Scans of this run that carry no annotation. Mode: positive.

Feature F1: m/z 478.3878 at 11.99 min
<productMz>342.9976 359.0572 391.2199 393.8593 418.0515 419.1910 420.1108 442.2176 460.1217 461.1248</productMz>
<RelativeIntensity>27.3 17.2 27.7 12.2 20.8 18.2 15.4 11.8 100.0 46.2</RelativeIntensity>

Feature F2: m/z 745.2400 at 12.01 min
<productMz>609.1839 656.7261 659.8089 661.0104 685.2908 686.7521 700.9910 726.6336 727.5897 728.4777</productMz>
<RelativeIntensity>38.2 18.7 64.2 35.5 100.0 20.4 25.6 46.4 79.6 47.1</RelativeIntensity>

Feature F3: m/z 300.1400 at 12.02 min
<productMz>123.9487 186.1048 226.1950 240.0412 241.0264 244.0576 253.1200 272.1419 282.0924 283.0838</productMz>
<RelativeIntensity>17.1 20.1 16.8 34.6 24.0 16.7 27.3 35.5 100.0 92.3</RelativeIntensity>

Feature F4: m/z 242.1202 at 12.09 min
<productMz>109.0882 140.1752 169.1532 182.1191 184.0934 191.0675 196.1953 201.2302 224.2477 225.1280</productMz>
<RelativeIntensity>8.1 8.3 16.2 100.0 13.1 7.9 18.4 15.5 90.7 69.0</RelativeIntensity>

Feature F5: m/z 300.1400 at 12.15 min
<productMz>136.9666 154.1554 165.0240 216.2138 240.1472 255.9490 262.9363 265.3166 282.2209 283.1967</productMz>
<RelativeIntensity>13.2 19.5 17.6 13.1 34.7 13.7 13.7 15.1 53.6 100.0</RelativeIntensity>

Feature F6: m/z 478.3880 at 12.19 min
<productMz>343.0523 357.0790 391.1372 393.7044 418.1521 419.2046 420.2291 442.3487 460.2145 461.2420</productMz>
<RelativeIntensity>29.6 21.2 19.2 14.8 14.9 23.9 18.5 17.0 100.0 93.4</RelativeIntensity>

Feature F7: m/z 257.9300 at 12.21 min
<productMz>99.1129 138.0209 142.0809 170.2156 195.2038 200.9906 214.8544 216.1550 223.1954 241.1640</productMz>
<RelativeIntensity>9.9 6.7 10.2 25.0 13.8 11.3 29.1 11.8 11.6 100.0</RelativeIntensity>

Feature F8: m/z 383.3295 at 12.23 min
<productMz>137.0422 157.0346 163.0799 239.1969 253.0982 295.1732 309.2084 323.0477 337.2744 365.2185</productMz>
<RelativeIntensity>10.4 9.1 11.5 9.4 16.3 14.0 13.0 37.7 9.9 100.0</RelativeIntensity>

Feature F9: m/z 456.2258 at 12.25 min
<productMz>371.1620 372.1719 393.0934 396.2299 397.1098 398.2457 421.2627 437.1269 438.2567 439.2916</productMz>
<RelativeIntensity>100.0 9.5 3.2 9.7 5.3 4.6 3.4 3.8 17.0 26.0</RelativeIntensity>

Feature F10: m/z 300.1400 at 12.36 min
<productMz>191.1197 214.0233 226.1709 240.1127 241.7312 258.2510 265.2991 282.2032 283.2102 286.0977</productMz>
<RelativeIntensity>11.4 8.8 13.2 16.0 12.2 23.6 13.1 57.3 100.0 8.2</RelativeIntensity>

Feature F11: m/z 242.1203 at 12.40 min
<productMz>98.1019 112.0281 157.0175 181.8509 183.0884 184.2363 196.1554 199.9263 224.1586 225.1652</productMz>
<RelativeIntensity>14.9 14.7 13.2 37.6 34.4 21.0 15.6 29.4 100.0 35.7</RelativeIntensity>

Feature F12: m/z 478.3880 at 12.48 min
<productMz>343.1294 391.2316 392.9986 393.9006 417.8729 419.0875 420.1642 421.1072 460.1932 461.2044</productMz>
<RelativeIntensity>19.3 26.7 17.9 18.2 25.1 31.0 26.8 17.5 100.0 83.2</RelativeIntensity>

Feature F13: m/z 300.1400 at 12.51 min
<productMz>129.0962 140.1132 224.1419 240.0622 240.9933 256.1227 258.1296 265.2162 282.2004 283.2365</productMz>
<RelativeIntensity>9.9 11.0 22.6 9.1 9.3 10.3 8.7 14.4 18.0 100.0</RelativeIntensity>

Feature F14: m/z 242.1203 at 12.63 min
<productMz>126.9380 128.0752 182.0104 183.0034 196.0559 199.8709 200.9393 206.1320 223.9972 225.0692</productMz>
<RelativeIntensity>16.4 17.0 91.7 41.4 26.8 24.8 22.3 21.3 100.0 27.9</RelativeIntensity>

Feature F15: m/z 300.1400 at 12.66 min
<productMz>94.9888 153.8890 180.0588 195.1503 240.1530 243.1314 254.2170 258.9749 282.0791 283.2007</productMz>
<RelativeIntensity>12.0 12.2 9.9 16.5 23.8 13.5 24.2 9.9 92.2 100.0</RelativeIntensity>

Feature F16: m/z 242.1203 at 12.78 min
<productMz>108.9952 152.1391 166.2003 176.8207 182.1462 199.0589 200.0233 206.1804 223.9770 225.2825</productMz>
<RelativeIntensity>17.1 25.6 28.7 17.9 49.2 25.4 25.3 38.1 100.0 81.9</RelativeIntensity>

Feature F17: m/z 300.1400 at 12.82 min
<productMz>137.1177 170.1640 206.9900 214.0754 215.1866 237.1842 241.0715 244.2561 282.1455 283.2218</productMz>
<RelativeIntensity>28.4 11.8 14.6 19.4 20.5 12.6 10.7 21.1 58.3 100.0</RelativeIntensity>

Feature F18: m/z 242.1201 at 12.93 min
<productMz>85.0683 95.0328 112.0990 153.1781 182.1853 183.0472 200.1595 207.1908 224.1688 225.1929</productMz>
<RelativeIntensity>8.8 9.1 9.8 11.2 99.5 10.3 19.7 8.2 100.0 64.0</RelativeIntensity>

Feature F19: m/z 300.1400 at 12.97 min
<productMz>128.1205 143.0538 155.0096 168.1096 206.0467 226.2299 240.0347 259.0800 265.0153 283.2150</productMz>
<RelativeIntensity>7.4 10.2 12.5 17.1 10.1 9.7 12.6 7.7 8.2 100.0</RelativeIntensity>

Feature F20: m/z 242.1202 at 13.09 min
<productMz>123.0440 139.9718 142.0796 166.1737 169.2147 171.1291 181.9550 200.0266 224.1531 225.1182</productMz>
<RelativeIntensity>11.0 6.7 19.2 6.4 5.1 8.1 62.8 14.2 100.0 37.4</RelativeIntensity>

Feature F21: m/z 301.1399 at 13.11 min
<productMz>158.9515 162.9857 177.1310 189.0911 196.9963 240.2402 241.1316 245.2615 283.1042 284.1539</productMz>
<RelativeIntensity>7.5 4.7 7.5 6.7 6.2 100.0 7.1 6.7 15.4 9.4</RelativeIntensity>

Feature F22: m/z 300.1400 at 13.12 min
<productMz>212.1519 214.9641 240.2046 240.9914 254.1758 257.1341 258.1269 265.1677 282.1748 283.1680</productMz>
<RelativeIntensity>18.2 18.9 36.7 22.0 25.4 18.5 19.6 41.8 77.3 100.0</RelativeIntensity>

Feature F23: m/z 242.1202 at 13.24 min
<productMz>105.9590 121.1404 167.9052 182.1422 183.1200 196.1504 198.2074 223.0941 224.1874 225.1273</productMz>
<RelativeIntensity>9.8 19.0 17.5 100.0 34.2 15.2 11.7 11.2 75.2 90.0</RelativeIntensity>

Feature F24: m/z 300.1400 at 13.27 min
<productMz>100.0958 189.1277 222.2378 226.1227 240.9587 243.2844 258.0775 272.2737 282.1211 283.2205</productMz>
<RelativeIntensity>7.3 5.2 11.9 7.9 13.0 6.9 7.5 14.1 50.3 100.0</RelativeIntensity>

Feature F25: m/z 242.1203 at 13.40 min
<productMz>156.1051 168.0561 169.1406 182.0621 183.1502 200.0276 206.1356 207.1298 224.0201 225.2121</productMz>
<RelativeIntensity>10.4 6.6 11.8 53.2 10.2 39.2 15.0 9.1 100.0 20.1</RelativeIntensity>

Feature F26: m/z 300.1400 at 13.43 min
<productMz>98.0269 114.1080 168.0785 199.0276 212.0675 214.1432 240.2272 241.2566 265.2387 283.1806</productMz>
<RelativeIntensity>12.5 11.7 24.8 16.0 9.7 9.9 12.4 22.0 18.3 100.0</RelativeIntensity>

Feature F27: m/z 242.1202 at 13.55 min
<productMz>137.1269 164.1874 166.0779 169.0416 182.1568 183.1764 184.0074 206.1070 224.2090 225.2086</productMz>
<RelativeIntensity>12.1 14.2 14.1 12.8 100.0 19.0 16.9 17.6 70.9 51.0</RelativeIntensity>

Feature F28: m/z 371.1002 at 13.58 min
<productMz>91.0569 149.0446 223.0635 266.9987 268.9779 281.0510 285.0094 299.0613 339.0377 355.0695</productMz>
<RelativeIntensity>1.3 6.3 1.6 61.7 3.0 11.3 100.0 7.8 4.4 87.1</RelativeIntensity>

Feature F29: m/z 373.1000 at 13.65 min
<productMz>266.9996 267.9991 268.9955 283.0479 285.0097 286.0099 287.0067 301.0563 341.0343 357.0673</productMz>
<RelativeIntensity>12.7 8.3 48.7 7.6 19.5 12.1 86.8 6.3 5.4 100.0</RelativeIntensity>

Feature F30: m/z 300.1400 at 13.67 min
<productMz>152.1494 155.9984 167.9016 170.0883 200.1638 227.1658 258.1509 272.3294 282.1547 283.1195</productMz>
<RelativeIntensity>14.4 20.2 11.2 14.5 10.7 10.3 23.6 8.2 42.6 100.0</RelativeIntensity>

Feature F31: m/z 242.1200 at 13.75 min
<productMz>106.0817 130.1005 155.9382 169.2083 182.0551 184.0343 200.1811 201.0387 224.1803 225.1508</productMz>
<RelativeIntensity>7.4 7.9 8.9 11.1 46.1 8.4 26.1 10.5 100.0 29.5</RelativeIntensity>

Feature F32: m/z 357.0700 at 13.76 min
<productMz>209.1032 221.0270 265.2299 266.9920 268.1025 268.9689 283.1364 286.9258 339.2568 341.0860</productMz>
<RelativeIntensity>19.4 20.5 23.9 21.0 17.7 100.0 16.6 27.5 52.7 17.7</RelativeIntensity>

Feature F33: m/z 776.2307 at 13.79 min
<productMz>223.0640 225.0421 266.9981 281.0508 285.0098 299.0607 341.0179 355.0690 359.0278 429.0885</productMz>
<RelativeIntensity>22.6 7.3 15.2 29.2 19.8 22.0 36.8 100.0 23.4 11.9</RelativeIntensity>

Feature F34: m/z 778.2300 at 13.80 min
<productMz>371.0244 372.0985 373.0547 431.0135 447.0543 503.0388 504.0709 505.0464 521.1196 743.0280</productMz>
<RelativeIntensity>15.3 11.9 14.2 17.5 16.7 12.9 12.6 30.5 14.9 100.0</RelativeIntensity>

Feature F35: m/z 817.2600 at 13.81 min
<productMz>416.2176 515.3311 671.3198 681.0994 731.5264 732.2429 757.4790 798.7343 799.5660 800.6460</productMz>
<RelativeIntensity>11.5 13.9 13.9 21.4 18.1 50.3 13.2 27.7 100.0 78.7</RelativeIntensity>

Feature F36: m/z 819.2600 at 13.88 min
<productMz>631.4338 683.1118 734.1262 734.8086 756.4776 759.0066 760.9295 783.0143 801.4944 802.5238</productMz>
<RelativeIntensity>41.3 39.4 93.0 36.3 55.1 56.9 43.5 37.7 100.0 56.9</RelativeIntensity>

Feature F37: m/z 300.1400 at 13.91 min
<productMz>137.0858 179.1445 212.0871 214.9722 216.0703 240.2849 265.2145 270.1916 282.1758 283.1715</productMz>
<RelativeIntensity>8.0 16.7 15.8 8.5 9.5 17.9 12.9 9.4 47.0 100.0</RelativeIntensity>

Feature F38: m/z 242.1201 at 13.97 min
<productMz>81.0983 129.0025 168.1814 181.9738 183.2272 197.1969 200.0349 211.2231 224.2742 225.1842</productMz>
<RelativeIntensity>13.0 12.4 23.5 96.4 13.5 16.8 25.8 9.1 100.0 34.4</RelativeIntensity>

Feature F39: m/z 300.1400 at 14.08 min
<productMz>212.1809 214.9074 226.1773 240.1698 244.8091 257.9825 264.1689 273.0891 282.1411 283.0676</productMz>
<RelativeIntensity>13.0 11.1 15.5 10.1 15.7 21.8 9.7 10.0 84.4 100.0</RelativeIntensity>

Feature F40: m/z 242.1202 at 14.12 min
<productMz>172.0959 178.9252 181.0276 182.1572 200.1637 200.9366 213.9638 215.1808 224.1003 225.1221</productMz>
<RelativeIntensity>13.7 13.8 16.1 78.7 43.5 16.1 20.2 16.4 100.0 59.1</RelativeIntensity>

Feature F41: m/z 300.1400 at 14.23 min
<productMz>114.1383 212.1795 225.2627 226.2506 241.2143 245.2260 254.2851 255.3195 282.2358 283.1717</productMz>
<RelativeIntensity>34.3 15.3 40.4 23.6 36.6 13.4 27.8 19.9 70.3 100.0</RelativeIntensity>

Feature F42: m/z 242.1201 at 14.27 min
<productMz>80.9839 86.0273 123.1278 125.8525 182.0482 184.2336 199.1671 210.2146 224.0654 225.2562</productMz>
<RelativeIntensity>5.7 13.8 5.4 7.8 49.2 11.4 7.3 5.9 100.0 25.1</RelativeIntensity>

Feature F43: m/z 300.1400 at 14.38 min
<productMz>133.1631 156.1002 158.1261 198.9901 240.0825 242.1195 258.1629 282.1900 283.2212 300.1395</productMz>
<RelativeIntensity>6.7 8.1 8.3 3.4 14.4 7.4 4.8 36.7 31.2 100.0</RelativeIntensity>

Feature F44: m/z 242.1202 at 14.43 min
<productMz>156.1246 165.0922 182.1230 183.1206 196.1187 199.9825 201.0604 214.0737 224.1760 225.1940</productMz>
<RelativeIntensity>9.9 8.4 58.3 16.2 31.8 62.8 23.6 9.3 100.0 24.2</RelativeIntensity>

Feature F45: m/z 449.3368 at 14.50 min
<productMz>123.0576 137.0204 364.1161 365.0592 389.3267 390.2348 413.4883 422.0832 431.2858 432.2422</productMz>
<RelativeIntensity>9.2 7.5 14.2 7.5 29.1 9.0 8.0 7.5 100.0 10.4</RelativeIntensity>

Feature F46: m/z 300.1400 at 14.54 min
<productMz>151.9890 202.2280 213.9996 227.1688 242.3013 258.1261 264.2051 268.2875 282.1092 283.3247</productMz>
<RelativeIntensity>12.1 12.4 17.3 15.7 43.0 22.1 12.7 19.9 100.0 90.6</RelativeIntensity>

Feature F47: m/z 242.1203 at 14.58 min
<productMz>169.1704 170.1383 182.1057 183.1111 196.0122 205.0915 206.2424 222.8895 224.2032 225.0751</productMz>
<RelativeIntensity>27.7 14.7 67.6 23.1 13.4 14.3 11.7 11.3 91.0 100.0</RelativeIntensity>

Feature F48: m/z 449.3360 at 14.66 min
<productMz>321.2424 361.2554 389.2328 391.2909 407.0740 413.3020 431.2919 432.2103 441.0161 449.3301</productMz>
<RelativeIntensity>11.5 15.2 37.5 11.0 9.0 15.7 100.0 24.7 12.2 41.1</RelativeIntensity>

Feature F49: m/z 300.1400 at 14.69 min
<productMz>170.1357 193.1282 205.9165 212.7592 242.1703 245.1953 254.2713 264.0547 277.3406 283.1928</productMz>
<RelativeIntensity>17.0 11.3 15.6 21.1 11.4 18.3 34.4 32.5 10.5 100.0</RelativeIntensity>

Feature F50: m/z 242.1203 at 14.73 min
<productMz>128.0406 157.0255 181.0640 182.1754 182.8888 184.1595 196.2355 200.0789 224.1499 225.1132</productMz>
<RelativeIntensity>21.2 40.1 23.5 35.5 14.4 15.9 30.1 31.1 100.0 89.6</RelativeIntensity>

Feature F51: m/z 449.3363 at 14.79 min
<productMz>109.1011 123.0810 123.1165 159.1581 214.7843 296.0256 328.8348 391.2308 430.7813 431.3103</productMz>
<RelativeIntensity>13.5 11.6 26.8 12.1 10.6 11.5 100.0 10.4 13.5 15.3</RelativeIntensity>

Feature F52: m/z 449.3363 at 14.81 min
<productMz>314.0433 329.1537 361.2471 364.0134 371.2497 389.2940 391.4528 413.4104 431.2549 432.3408</productMz>
<RelativeIntensity>7.4 8.5 14.1 8.7 8.5 40.7 17.4 10.1 100.0 16.9</RelativeIntensity>

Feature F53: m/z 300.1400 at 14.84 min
<productMz>168.1115 173.1191 194.1489 212.0740 239.1595 242.0784 245.1244 264.2956 282.2000 283.1065</productMz>
<RelativeIntensity>9.3 11.1 12.8 8.6 9.7 12.7 8.9 18.5 37.9 100.0</RelativeIntensity>

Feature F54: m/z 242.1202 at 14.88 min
<productMz>123.1130 168.0264 170.0906 182.1385 182.9808 196.1603 200.0246 205.2321 224.0875 225.1952</productMz>
<RelativeIntensity>14.2 13.4 14.1 83.0 21.4 57.3 24.5 10.0 100.0 29.6</RelativeIntensity>

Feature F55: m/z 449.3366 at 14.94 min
<productMz>95.0855 99.8963 109.1006 167.8356 174.2172 207.1816 276.9535 282.0045 328.8338 344.1766</productMz>
<RelativeIntensity>12.2 8.5 20.0 8.3 9.2 8.9 8.6 9.1 100.0 12.4</RelativeIntensity>

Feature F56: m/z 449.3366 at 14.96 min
<productMz>277.1194 319.1214 364.9897 389.1833 391.1758 413.2840 431.2468 432.2661 439.9956 440.6582</productMz>
<RelativeIntensity>11.3 10.8 9.5 39.7 22.3 12.7 100.0 41.6 16.1 8.9</RelativeIntensity>

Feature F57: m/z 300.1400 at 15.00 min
<productMz>152.1079 165.0482 199.1148 214.9411 223.1249 239.9957 242.0558 254.1880 255.0509 283.2116</productMz>
<RelativeIntensity>59.2 17.2 17.9 21.0 17.9 20.3 38.7 31.9 15.4 100.0</RelativeIntensity>

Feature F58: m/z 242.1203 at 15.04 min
<productMz>172.0930 181.0679 182.2004 183.0550 195.2389 196.1448 200.0505 207.2654 224.1833 225.1252</productMz>
<RelativeIntensity>19.9 15.5 70.9 15.3 12.6 11.9 25.8 19.7 100.0 54.8</RelativeIntensity>

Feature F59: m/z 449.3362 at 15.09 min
<productMz>97.0647 109.1010 111.9403 123.1165 128.9528 138.9334 306.8484 328.8336 393.7002 403.9075</productMz>
<RelativeIntensity>11.0 14.9 12.0 16.7 13.1 10.5 11.1 100.0 11.4 11.7</RelativeIntensity>

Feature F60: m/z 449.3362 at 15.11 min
<productMz>122.9905 335.1898 361.2304 375.2967 389.1759 391.2100 413.3623 431.2524 432.2149 440.3149</productMz>
<RelativeIntensity>8.6 9.4 12.8 12.1 22.7 11.3 9.8 100.0 25.7 9.3</RelativeIntensity>

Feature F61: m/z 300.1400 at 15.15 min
<productMz>159.1014 165.0448 228.7617 240.0134 242.1798 257.1951 258.1317 272.2545 282.2958 283.3343</productMz>
<RelativeIntensity>10.8 11.7 20.1 17.9 13.7 9.7 14.5 13.0 69.8 100.0</RelativeIntensity>

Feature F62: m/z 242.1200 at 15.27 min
<productMz>111.0966 140.0357 182.0757 183.2200 183.9617 196.2472 200.2184 206.2364 224.1765 225.2113</productMz>
<RelativeIntensity>14.3 11.8 100.0 10.3 27.0 10.4 15.9 22.2 87.5 43.6</RelativeIntensity>

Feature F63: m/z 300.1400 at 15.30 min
<productMz>124.1528 198.9750 216.0786 223.0661 240.0559 242.7728 257.9703 270.9836 282.1516 283.1324</productMz>
<RelativeIntensity>23.7 19.1 17.3 14.5 34.4 12.9 23.1 22.3 72.2 100.0</RelativeIntensity>

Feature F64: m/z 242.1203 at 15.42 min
<productMz>81.0402 121.0377 151.1168 182.2341 183.1201 184.1875 206.1887 214.1780 224.0782 225.2111</productMz>
<RelativeIntensity>15.4 22.5 30.3 55.4 19.7 35.7 13.9 21.3 100.0 46.0</RelativeIntensity>

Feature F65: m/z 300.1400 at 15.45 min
<productMz>136.1195 138.0374 196.0519 199.1004 218.0495 240.1510 262.9858 266.1673 282.3079 283.2268</productMz>
<RelativeIntensity>9.2 21.1 19.0 15.2 12.2 31.3 9.0 19.4 68.6 100.0</RelativeIntensity>

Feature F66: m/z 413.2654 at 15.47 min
<productMz>170.9412 188.9416 209.0605 283.1649 301.1743 302.2831 328.9397 394.1386 395.2388 396.2775</productMz>
<RelativeIntensity>5.6 5.4 2.9 2.5 100.0 12.6 4.9 2.1 14.9 3.0</RelativeIntensity>

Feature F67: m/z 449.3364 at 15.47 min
<productMz>123.1165 128.9542 137.1313 179.1072 204.9867 328.8335 337.2343 353.0036 431.3035 431.3457</productMz>
<RelativeIntensity>15.6 17.5 15.9 11.3 11.7 100.0 21.9 12.6 11.4 10.8</RelativeIntensity>

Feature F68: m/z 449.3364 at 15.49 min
<productMz>141.1252 142.1392 333.1419 361.3580 389.1769 391.2036 413.2313 431.2930 432.3493 440.4075</productMz>
<RelativeIntensity>9.0 7.6 6.6 13.0 28.4 9.0 8.9 100.0 8.8 22.3</RelativeIntensity>

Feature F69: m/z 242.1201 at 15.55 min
<productMz>168.1291 169.0769 170.0792 182.2203 183.2170 199.9800 210.0396 214.1855 224.1740 225.1913</productMz>
<RelativeIntensity>27.4 12.6 11.3 79.0 12.0 17.1 12.0 12.5 100.0 33.1</RelativeIntensity>

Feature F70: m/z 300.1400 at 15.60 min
<productMz>168.0422 177.1047 214.9594 224.1448 226.1163 237.1646 241.0782 248.9582 282.1450 283.1108</productMz>
<RelativeIntensity>10.1 15.0 7.7 7.2 20.0 7.9 7.3 8.5 71.6 100.0</RelativeIntensity>

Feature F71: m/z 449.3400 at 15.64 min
<productMz>337.2475 361.2924 375.3611 389.3440 391.4718 413.2724 431.2745 432.2600 440.2223 449.3347</productMz>
<RelativeIntensity>4.8 2.2 3.0 6.3 2.8 2.5 23.2 5.7 3.2 100.0</RelativeIntensity>

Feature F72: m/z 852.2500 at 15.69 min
<productMz>354.9854 356.0157 357.1066 371.1339 445.0855 446.9982 505.0537 578.8801 816.4978 817.1216</productMz>
<RelativeIntensity>47.6 17.0 27.8 17.5 15.5 14.2 17.7 18.3 39.3 100.0</RelativeIntensity>

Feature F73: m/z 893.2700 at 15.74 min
<productMz>735.5012 749.9480 807.9255 812.5086 819.6785 833.5380 841.4293 847.4553 874.8687 875.7299</productMz>
<RelativeIntensity>39.2 39.5 100.0 57.5 65.4 37.0 53.3 43.4 66.1 66.5</RelativeIntensity>

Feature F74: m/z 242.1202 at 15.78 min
<productMz>58.9989 133.1634 142.1711 158.2018 168.1166 182.0763 184.0140 200.1301 224.2249 225.2418</productMz>
<RelativeIntensity>17.6 22.9 20.5 19.1 35.2 64.8 23.3 25.6 100.0 35.9</RelativeIntensity>

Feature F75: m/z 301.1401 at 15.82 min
<productMz>171.0184 181.0844 212.1924 227.0843 240.2706 241.2195 245.0659 255.1562 259.1523 283.1852</productMz>
<RelativeIntensity>4.3 4.3 3.9 4.4 100.0 4.0 11.8 4.6 11.3 6.7</RelativeIntensity>

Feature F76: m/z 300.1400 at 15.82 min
<productMz>166.1909 168.0043 200.0795 215.1334 240.0709 241.2739 244.9227 254.1396 282.1317 283.1620</productMz>
<RelativeIntensity>10.4 20.8 13.6 14.2 44.3 11.3 13.5 13.3 37.7 100.0</RelativeIntensity>

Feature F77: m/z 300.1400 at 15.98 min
<productMz>90.0937 211.8373 226.1934 227.1504 240.1737 242.0814 264.9996 272.1223 282.2659 283.1591</productMz>
<RelativeIntensity>7.4 10.6 8.4 8.5 41.8 9.7 20.8 13.2 50.2 100.0</RelativeIntensity>

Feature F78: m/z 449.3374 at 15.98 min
<productMz>95.0856 109.1008 128.9528 137.1321 176.7821 302.1709 314.9836 328.8338 337.2328 394.1738</productMz>
<RelativeIntensity>17.5 22.3 14.6 20.8 14.9 14.5 14.2 100.0 32.9 14.2</RelativeIntensity>

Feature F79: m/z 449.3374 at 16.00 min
<productMz>123.0418 361.3889 364.0202 364.9286 389.2824 391.3362 407.3540 413.4047 431.2784 432.3558</productMz>
<RelativeIntensity>11.6 11.2 13.6 10.4 19.7 16.8 14.8 20.4 100.0 17.7</RelativeIntensity>

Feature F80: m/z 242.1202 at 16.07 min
<productMz>157.2029 169.1210 170.0461 182.1982 183.0580 196.1870 200.2487 205.9528 224.1941 225.1983</productMz>
<RelativeIntensity>11.9 16.2 27.5 57.9 14.8 10.7 15.7 18.0 100.0 37.5</RelativeIntensity>

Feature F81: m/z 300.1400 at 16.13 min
<productMz>136.0936 185.1000 206.8512 213.1661 240.1460 241.1537 258.2140 272.2553 282.3369 283.1951</productMz>
<RelativeIntensity>12.4 24.9 12.6 13.5 28.6 29.9 11.5 30.5 24.7 100.0</RelativeIntensity>

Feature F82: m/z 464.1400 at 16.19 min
<productMz>147.0654 149.0446 151.0412 341.0170 342.0178 343.0153 359.0278 360.0285 361.0254 431.0856</productMz>
<RelativeIntensity>5.2 18.3 7.0 14.9 16.1 100.0 10.2 10.0 59.7 30.4</RelativeIntensity>

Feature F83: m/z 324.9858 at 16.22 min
<productMz>137.1674 166.9338 237.0991 265.2380 266.0783 267.1246 279.2270 288.9627 293.2430 307.0118</productMz>
<RelativeIntensity>12.1 10.2 14.3 10.7 20.7 19.2 13.1 29.2 10.1 100.0</RelativeIntensity>

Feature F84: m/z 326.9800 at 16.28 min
<productMz>215.0708 311.9602 326.9845</productMz>
<RelativeIntensity>0.7 0.7 100.0</RelativeIntensity>

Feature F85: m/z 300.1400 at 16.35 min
<productMz>106.0865 137.1197 226.2764 244.2957 258.0479 264.1895 265.2716 272.2536 282.2573 283.2326</productMz>
<RelativeIntensity>11.2 52.8 13.0 18.4 10.1 20.7 10.9 29.1 100.0 67.3</RelativeIntensity>

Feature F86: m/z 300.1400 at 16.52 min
<productMz>139.9967 161.9175 168.0674 180.1406 198.1920 240.0075 254.2432 258.1386 282.2271 283.2263</productMz>
<RelativeIntensity>15.3 11.0 25.0 27.2 29.2 22.7 19.9 22.9 84.1 100.0</RelativeIntensity>

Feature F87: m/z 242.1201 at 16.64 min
<productMz>163.9718 182.1071 184.0666 196.2337 198.8358 200.1388 201.0225 206.2331 224.0135 225.1732</productMz>
<RelativeIntensity>15.4 63.0 14.7 27.1 25.2 21.3 16.4 23.1 100.0 77.1</RelativeIntensity>

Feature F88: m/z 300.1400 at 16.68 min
<productMz>170.0781 199.0817 226.2887 240.0657 242.1045 244.1490 255.1782 258.1210 282.1569 283.2295</productMz>
<RelativeIntensity>9.5 5.8 10.6 22.2 9.5 5.5 11.3 9.1 65.1 100.0</RelativeIntensity>

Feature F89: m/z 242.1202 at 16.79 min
<productMz>153.1009 168.1298 182.0578 183.1888 194.7683 196.1422 200.1677 205.1068 224.1298 225.1460</productMz>
<RelativeIntensity>8.0 8.1 37.1 17.5 19.6 24.9 27.6 7.6 100.0 39.9</RelativeIntensity>

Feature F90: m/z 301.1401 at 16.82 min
<productMz>97.1128 173.0398 209.0807 213.0715 240.2381 241.1583 245.1101 259.0722 271.7318 283.1340</productMz>
<RelativeIntensity>4.1 4.4 5.1 5.2 100.0 4.6 8.8 3.9 5.0 17.1</RelativeIntensity>

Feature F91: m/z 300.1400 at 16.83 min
<productMz>85.0827 123.0865 149.1183 165.0272 198.9350 210.0029 240.0081 273.2733 282.2034 283.2088</productMz>
<RelativeIntensity>11.0 10.3 17.9 10.6 10.6 14.4 14.0 11.6 49.8 100.0</RelativeIntensity>

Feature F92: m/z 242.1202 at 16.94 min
<productMz>163.8391 169.0500 171.0500 172.9631 182.1738 200.0734 201.1672 204.1320 205.9185 224.1699</productMz>
<RelativeIntensity>10.0 9.6 7.8 5.9 31.8 10.9 13.8 5.0 9.2 100.0</RelativeIntensity>

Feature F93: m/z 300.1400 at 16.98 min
<productMz>101.1146 182.2126 212.2633 225.9977 242.1531 244.1014 258.9176 265.1969 282.1442 283.1527</productMz>
<RelativeIntensity>11.5 10.4 8.5 13.7 12.9 10.7 13.8 9.1 28.2 100.0</RelativeIntensity>

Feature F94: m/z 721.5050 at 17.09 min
<productMz>605.3910 635.8947 636.9808 661.3574 662.4579 663.5759 665.2037 679.2986 703.4561 704.3909</productMz>
<RelativeIntensity>7.0 8.0 5.1 100.0 7.8 5.2 24.0 4.1 14.3 4.6</RelativeIntensity>

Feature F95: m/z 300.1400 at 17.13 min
<productMz>97.0692 168.1246 199.0633 216.1442 236.9663 240.1469 256.3041 265.1884 282.2849 283.2041</productMz>
<RelativeIntensity>58.4 32.1 43.0 16.4 23.8 41.5 37.9 24.1 66.7 100.0</RelativeIntensity>

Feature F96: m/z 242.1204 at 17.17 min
<productMz>80.9359 154.0381 182.0490 183.1512 196.1743 200.0012 207.1808 223.1099 224.1509 225.1346</productMz>
<RelativeIntensity>14.0 16.1 45.7 27.5 27.5 25.8 16.2 12.0 100.0 48.3</RelativeIntensity>

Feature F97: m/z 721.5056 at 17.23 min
<productMz>123.0410 137.0555 357.1459 359.8773 371.1597 372.1651 493.2497 549.3133 605.3741 661.4386</productMz>
<RelativeIntensity>12.8 16.1 20.5 11.8 24.9 15.7 32.1 76.8 100.0 82.9</RelativeIntensity>

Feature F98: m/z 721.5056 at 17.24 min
<productMz>636.0627 637.0101 647.2896 661.3486 663.0936 665.4435 685.3022 702.5023 703.4330 704.4284</productMz>
<RelativeIntensity>19.8 16.2 7.8 100.0 11.0 12.7 7.8 9.3 36.1 7.6</RelativeIntensity>

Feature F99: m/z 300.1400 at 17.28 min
<productMz>127.0907 164.0221 167.0362 168.1340 209.0951 223.2563 244.9937 265.2591 282.2378 283.1908</productMz>
<RelativeIntensity>19.6 13.0 16.1 17.0 12.4 13.1 35.0 13.1 100.0 44.3</RelativeIntensity>

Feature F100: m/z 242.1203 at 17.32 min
<productMz>81.0159 169.0938 181.8761 194.8464 196.2044 198.2246 206.2085 214.1779 224.0233 225.2286</productMz>
<RelativeIntensity>11.0 23.4 100.0 15.8 21.1 31.6 14.1 20.6 95.2 48.1</RelativeIntensity>

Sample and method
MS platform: LTQ Velos ETD
Method: LC-MS/MS lipidomics, positive mode
Run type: blank
Study: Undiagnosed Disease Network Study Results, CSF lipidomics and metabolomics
